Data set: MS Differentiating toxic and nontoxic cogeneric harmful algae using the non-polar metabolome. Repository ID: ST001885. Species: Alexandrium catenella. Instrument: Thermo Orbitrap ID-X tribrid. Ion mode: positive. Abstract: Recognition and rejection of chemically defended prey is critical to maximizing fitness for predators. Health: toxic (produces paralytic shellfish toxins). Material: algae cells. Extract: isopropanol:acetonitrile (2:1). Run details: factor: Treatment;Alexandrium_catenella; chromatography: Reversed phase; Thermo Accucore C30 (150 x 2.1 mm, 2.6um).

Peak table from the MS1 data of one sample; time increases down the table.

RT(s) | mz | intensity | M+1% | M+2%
383 | 964.724 | 2.4e6 | 60 | -
383 | 1048.818 | 2.2e6 | 75 | 27
383 | 895.685 | 5.0e5 | 25 | -
383 | 567.619 | 4.0e5 | - | -
383 | 481.517 | 3.9e5 | - | -
384 | 906.661 | 3.6e6 | 61 | 23
384 | 883.585 | 1.8e6 | 68 | 22
384 | 948.708 | 9.3e5 | 74 | 18
384 | 962.723 | 6.0e5 | 71 | -
384 | 696.578 | 4.6e5 | 48 | -
384 | 842.687 | 4.6e5 | 54 | -
385 | 1070.823 | 1.9e6 | 57 | 27
385 | 1054.684 | 1.2e6 | 76 | 26
385 | 1068.700 | 9.3e5 | 82 | 27
385 | 966.572 | 6.7e5 | - | -
385 | 866.630 | 4.2e5 | 34 | -
385 | 814.619 | 4.0e5 | 56 | -
385 | 911.745 | 9.1e5 | 65 | 24
385 | 868.703 | 4.0e5 | 65 | -
386 | 880.723 | 5.2e5 | 60 | 25
387 | 832.241 | 3.0e6 | 69 | 43
387 | 883.664 | 1.3e6 | 55 | 12
387 | 906.739 | 9.5e5 | 73 | -
387 | 859.252 | 8.1e5 | 75 | 40
387 | 857.648 | 7.0e5 | 51 | -
387 | 948.729 | 6.8e5 | - | -
387 | 949.790 | 6.1e5 | - | -
387 | 1162.886 | 5.4e5 | 74 | 30
387 | 1077.715 | 4.1e5 | 103 | 35
387 | 1100.791 | 4.0e5 | 84 | 41
387 | 878.708 | 1.3e6 | 43 | -
387 | 925.653 | 9.6e5 | 58 | -
387 | 1160.003 | 8.7e5 | 83 | 25
387 | 852.693 | 6.5e5 | 62 | -
387 | 437.345 | 4.3e5 | - | -
387 | 854.630 | 4.3e5 | 65 | -
388 | 591.496 | 1.6e6 | 36 | -
388 | 1072.760 | 1.4e6 | 74 | -
388 | 586.541 | 1.0e6 | 44 | -
388 | 904.703 | 8.5e5 | - | -
388 | 960.786 | 6.2e5 | 79 | -
388 | 974.802 | 4.0e5 | 74 | -
388 | 918.740 | 4.0e5 | 51 | -
388 | 1186.018 | 2.3e6 | 82 | 33
388 | 890.708 | 8.4e5 | 58 | -
388 | 888.672 | 6.7e5 | 71 | -
388 | 1022.744 | 6.2e5 | 82 | -
388 | 1181.063 | 6.2e5 | 61 | -
388 | 1016.791 | 5.0e5 | 68 | -
388 | 873.701 | 4.9e5 | - | -
388 | 820.666 | 4.5e5 | 57 | -
388 | 1031.753 | 3.9e5 | 93 | -
389 | 610.661 | 2.6e6 | 46 | 9
389 | 1207.078 | 1.2e6 | 80 | 30
389 | 948.719 | 9.5e5 | - | -
389 | 1066.755 | 6.8e5 | 67 | 37
389 | 972.765 | 5.8e5 | 56 | -
389 | 640.588 | 5.0e5 | - | -
389 | 313.274 | 4.9e5 | - | -
389 | 916.725 | 4.6e5 | - | -
389 | 899.818 | 4.6e5 | 59 | -
389 | 722.593 | 4.2e5 | 48 | -
390 | 577.519 | 1.7e6 | 38 | -
390 | 748.609 | 7.5e5 | 64 | -
390 | 685.499 | 6.5e5 | 38 | -
390 | 743.559 | 5.4e5 | 57 | -
390 | 554.598 | 4.1e5 | 45 | -
390 | 1024.817 | 4.0e5 | - | -
390 | 922.714 | 3.7e6 | 61 | -
390 | 940.723 | 1.4e6 | 67 | -
390 | 876.671 | 1.1e6 | 68 | -
390 | 1010.802 | 7.1e5 | 75 | 31
391 | 738.604 | 2.9e6 | 55 | 15
391 | 902.687 | 2.1e6 | 67 | -
391 | 974.744 | 1.6e6 | 65 | -
391 | 951.668 | 1.5e6 | - | -
391 | 927.669 | 1.2e6 | 69 | -
391 | 736.609 | 9.4e5 | - | -
391 | 896.698 | 8.0e5 | 46 | -
391 | 339.289 | 6.4e5 | 28 | -
391 | 1056.765 | 6.1e5 | 58 | -
391 | 636.677 | 4.4e5 | - | -
391 | 622.661 | 4.3e5 | 52 | -
391 | 903.564 | 4.2e5 | 51 | -
391 | 643.527 | 2.0e6 | 44 | 12
391 | 1238.050 | 1.8e6 | 85 | 35
391 | 535.556 | 7.7e5 | 43 | -
391 | 908.756 | 5.0e5 | 74 | -
391 | 688.609 | 4.9e5 | - | -
391 | 820.703 | 4.0e5 | - | -
392 | 864.693 | 2.1e6 | 51 | 14
392 | 950.744 | 1.1e6 | 58 | -
392 | 872.698 | 1.0e6 | - | -
392 | 918.698 | 9.0e5 | 93 | -
392 | 892.724 | 8.0e5 | 58 | -
392 | 603.535 | 7.9e5 | 35 | -
392 | 816.614 | 6.6e5 | 46 | -
392 | 838.677 | 6.3e5 | 54 | -
392 | 806.687 | 5.6e5 | 53 | -
392 | 764.640 | 5.1e5 | 62 | -
392 | 1264.066 | 4.9e5 | 84 | 79
392 | 955.722 | 4.4e5 | - | -
392 | 724.609 | 3.8e5 | 58 | -
392 | 764.619 | 2.2e6 | 51 | 20
392 | 895.622 | 1.8e6 | 51 | 23
392 | 934.770 | 1.6e6 | 65 | 22
392 | 1304.882 | 1.1e6 | 69 | 35
392 | 936.728 | 1.0e6 | 54 | -
392 | 1006.807 | 7.2e5 | 82 | -
392 | 1846.443 | 6.5e5 | 56 | -
392 | 173.448 | 6.2e5 | - | -
392 | 1773.404 | 5.2e5 | 158 | 91
392 | 1872.459 | 4.1e5 | - | -
393 | 948.786 | 1.1e6 | 76 | 34
393 | 962.744 | 9.0e5 | 59 | 29
393 | 1032.823 | 7.3e5 | 79 | -
393 | 1046.838 | 4.9e5 | 62 | -
393 | 1020.823 | 4.3e5 | 82 | -
393 | 965.764 | 3.9e5 | - | -
393 | 952.672 | 9.9e5 | - | -
393 | 894.682 | 6.8e5 | 44 | -
393 | 954.718 | 5.6e5 | - | -
393 | 990.776 | 4.4e5 | 73 | -
393 | 1030.749 | 4.3e5 | - | -
393 | 909.659 | 3.9e5 | - | -
394 | 790.655 | 7.3e5 | 51 | -
394 | 742.656 | 5.9e5 | 51 | -
394 | 800.640 | 5.4e5 | 48 | -
394 | 879.600 | 5.2e5 | 51 | -
394 | 767.580 | 5.0e5 | - | -
394 | 1121.726 | 4.7e5 | 71 | -
394 | 774.625 | 4.4e5 | 61 | -
394 | 833.706 | 4.3e5 | - | -
394 | 958.750 | 4.1e5 | - | -
394 | 973.509 | 3.9e5 | 66 | 46
394 | 908.677 | 2.9e6 | 65 | -
394 | 885.601 | 1.7e6 | 57 | 20
394 | 950.723 | 1.2e6 | 72 | 28
394 | 826.713 | 9.8e5 | 47 | -
394 | 964.739 | 8.5e5 | 76 | -
394 | 768.672 | 8.4e5 | 51 | -
394 | 840.671 | 5.0e5 | 81 | -
394 | 1096.839 | 5.0e5 | - | -
394 | 1056.823 | 4.7e5 | 104 | -
395 | 932.695 | 2.3e6 | 52 | 18
395 | 762.625 | 1.5e6 | 51 | -
395 | 1112.870 | 7.5e5 | 58 | -
395 | 1042.807 | 7.3e5 | 91 | 36
395 | 892.645 | 7.1e5 | 73 | 29
395 | 1097.842 | 6.0e5 | 61 | -
395 | 866.687 | 5.5e5 | 59 | -
395 | 898.750 | 5.1e5 | 56 | -
396 | 974.735 | 2.6e6 | - | -
396 | 832.703 | 8.0e5 | - | -
396 | 809.569 | 7.1e5 | 65 | -
396 | 977.684 | 2.5e6 | 78 | 31
396 | 832.645 | 1.1e6 | 63 | -
396 | 788.640 | 6.9e5 | - | -
396 | 874.692 | 6.4e5 | 58 | -
396 | 976.760 | 5.3e5 | - | -
396 | 1090.755 | 4.6e5 | 93 | -
396 | 921.679 | 4.0e5 | 56 | -
397 | 986.802 | 9.9e5 | 89 | 31
397 | 1000.818 | 7.7e5 | 67 | 26
397 | 953.684 | 4.9e5 | 60 | -
397 | 884.734 | 4.3e5 | 65 | -
397 | 944.755 | 4.1e5 | - | -
397 | 916.724 | 1.7e6 | 54 | -
397 | 886.713 | 1.3e6 | 50 | 28
397 | 814.656 | 9.3e5 | 49 | -
397 | 1204.932 | 8.9e5 | 92 | 35
397 | 748.567 | 7.4e5 | 64 | 25
397 | 493.408 | 4.9e5 | - | -
397 | 1012.818 | 4.2e5 | 63 | -
398 | 1194.785 | 3.1e6 | 72 | 31
398 | 928.760 | 2.4e6 | 68 | -
398 | 971.695 | 2.2e6 | 68 | -
398 | 800.604 | 1.8e6 | 52 | -
398 | 822.682 | 1.4e6 | 55 | -
398 | 807.593 | 1.3e6 | 108 | -
398 | 918.682 | 1.2e6 | 63 | -
398 | 814.619 | 1.0e6 | - | -
398 | 772.573 | 7.9e5 | - | -
398 | 827.638 | 5.3e5 | 46 | -
398 | 765.578 | 4.9e5 | - | -
398 | 751.562 | 4.0e5 | - | -
399 | 997.710 | 1.7e6 | 64 | 22
399 | 1369.821 | 7.9e5 | 80 | 38
399 | 875.717 | 5.5e5 | 33 | -
399 | 826.671 | 4.5e5 | 75 | -
399 | 1020.786 | 2.7e6 | 73 | 21
399 | 1000.760 | 2.6e6 | 79 | -
399 | 932.792 | 7.4e5 | 60 | -
399 | 1019.766 | 6.7e5 | 82 | -
399 | 1188.850 | 6.6e5 | 73 | 41
399 | 1386.848 | 6.6e5 | 75 | -
399 | 1048.818 | 5.9e5 | 77 | -
399 | 914.687 | 4.8e5 | 88 | -
399 | 862.656 | 4.7e5 | - | -
399 | 878.687 | 4.7e5 | 53 | -
